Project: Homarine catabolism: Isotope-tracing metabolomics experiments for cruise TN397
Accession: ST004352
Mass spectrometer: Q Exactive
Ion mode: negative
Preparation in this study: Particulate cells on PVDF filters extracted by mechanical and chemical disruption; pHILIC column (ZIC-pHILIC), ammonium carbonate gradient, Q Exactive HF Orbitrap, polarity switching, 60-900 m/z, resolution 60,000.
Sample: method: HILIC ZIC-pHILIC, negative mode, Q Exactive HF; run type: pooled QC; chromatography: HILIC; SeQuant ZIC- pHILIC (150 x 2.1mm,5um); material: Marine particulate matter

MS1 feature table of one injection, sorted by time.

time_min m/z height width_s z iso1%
7.30 228.070 5.8e4 16 - -
7.32 96.976 3.5e5 23 - -
7.32 125.071 4.8e4 14 - -
7.33 159.029 1.4e5 16 - -
7.33 192.088 4.7e4 6 - -
7.35 107.043 5.1e5 13 - -
7.35 142.040 7.9e4 18 - -
7.35 226.084 7.8e4 14 - -
7.35 239.106 5.2e4 6 - -
7.35 149.083 4.9e4 6 - -
7.35 205.073 4.8e4 11 - -
7.37 61.027 1.1e5 47 - -
7.37 61.043 5.6e4 10 - -
7.37 211.074 4.4e4 14 - -
7.38 179.057 1.4e5 9 - -
7.38 178.062 8.5e4 6 - -
7.38 119.048 6.8e4 5 - -
7.38 154.061 5.6e4 10 - -
7.38 119.035 4.7e4 10 - -
7.41 162.041 2.5e5 25 - -
7.43 96.019 5.4e4 11 - -
7.43 117.045 5.2e4 15 - -
7.44 68.024 8.9e4 9 - -
7.44 170.996 8.6e4 87 - -
7.44 139.937 5.1e4 18 - -
7.44 113.023 4.6e4 5 - -
7.46 129.038 1.9e5 33 - -
7.46 93.020 7.6e4 13 - -
7.46 85.003 4.8e4 11 - -
7.47 146.045 1.0e5 12 - -
7.47 214.080 1.0e5 15 - -
7.47 239.140 5.0e4 14 - -
7.49 210.059 1.6e5 25 - -
7.49 150.016 5.0e4 12 - -
7.50 92.049 1.3e5 37 - -
7.52 96.976 3.6e5 13 - -
7.52 115.075 3.0e5 115 - -
7.52 174.067 8.5e4 11 - -
7.52 80.011 5.4e4 12 - -
7.52 142.040 5.4e4 11 - -
7.52 109.941 5.0e4 19 - -
7.53 87.044 4.0e5 106 - -
7.53 154.947 8.8e4 17 - -
7.53 302.001 8.2e4 8 - -
7.53 115.006 5.3e4 14 - -
7.55 172.957 2.2e5 43 - -
7.56 76.987 4.3e5 6 - -
7.56 61.036 1.0e5 35 - -
7.56 100.003 6.1e4 69 - -
7.56 228.070 5.5e4 23 - -
7.58 61.037 8.5e4 17 - -
7.58 82.960 7.6e4 37 - -
7.59 76.003 1.3e5 28 - -
7.59 79.029 4.7e4 8 - -
7.61 155.082 7.2e4 15 - -
7.61 212.236 5.9e4 12 - -
7.64 214.081 1.1e5 21 - -
7.64 242.104 4.9e4 6 - -
7.65 61.001 4.0e5 8 - -
7.65 116.928 1.1e5 14 - -
7.65 85.003 7.3e4 8 - -
7.65 94.931 4.6e4 13 - -
7.70 115.014 4.3e4 8 - -
7.73 117.091 7.9e4 81 - -
7.74 203.082 7.5e4 22 - -
7.74 290.007 5.3e4 6 - -
7.76 96.044 6.6e4 5 - -
7.76 78.966 6.4e4 19 - -
7.76 157.012 5.7e4 52 - -
7.77 86.024 4.0e5 137 - -
7.77 138.066 3.4e5 12 - -
7.77 187.073 7.0e4 9 - -
7.79 111.055 5.5e5 9 - -
7.79 135.067 5.0e5 6 - -
7.79 186.078 3.7e5 8 - -
7.79 162.067 3.6e5 7 - -
7.79 160.062 3.4e5 8 - -
7.79 173.083 3.4e5 13 - -
7.79 179.057 2.8e5 6 - -
7.79 133.040 2.6e5 7 - -
7.79 161.046 2.5e5 8 - -
7.79 167.057 2.0e5 258 - -
7.79 138.030 2.0e5 9 - -
7.79 137.046 1.6e5 8 - -
7.79 204.089 1.5e5 7 - -
7.79 164.046 1.5e5 17 - -
7.79 112.051 1.5e5 7 - -
7.79 95.060 1.3e5 16 - -
7.79 165.078 1.3e5 28 - -
7.79 137.082 1.1e5 6 - -
7.79 123.019 1.1e5 31 - -
7.79 183.067 1.1e5 10 - -
7.79 210.078 1.0e5 5 - -
7.79 150.030 1.0e5 17 - -
7.79 205.073 9.2e4 6 - -
7.79 125.071 8.9e4 9 - -
7.79 141.066 8.4e4 6 - -
7.79 199.170 7.0e4 13 - -
7.79 164.057 6.6e4 4 - -
7.79 93.045 6.6e4 24 - -
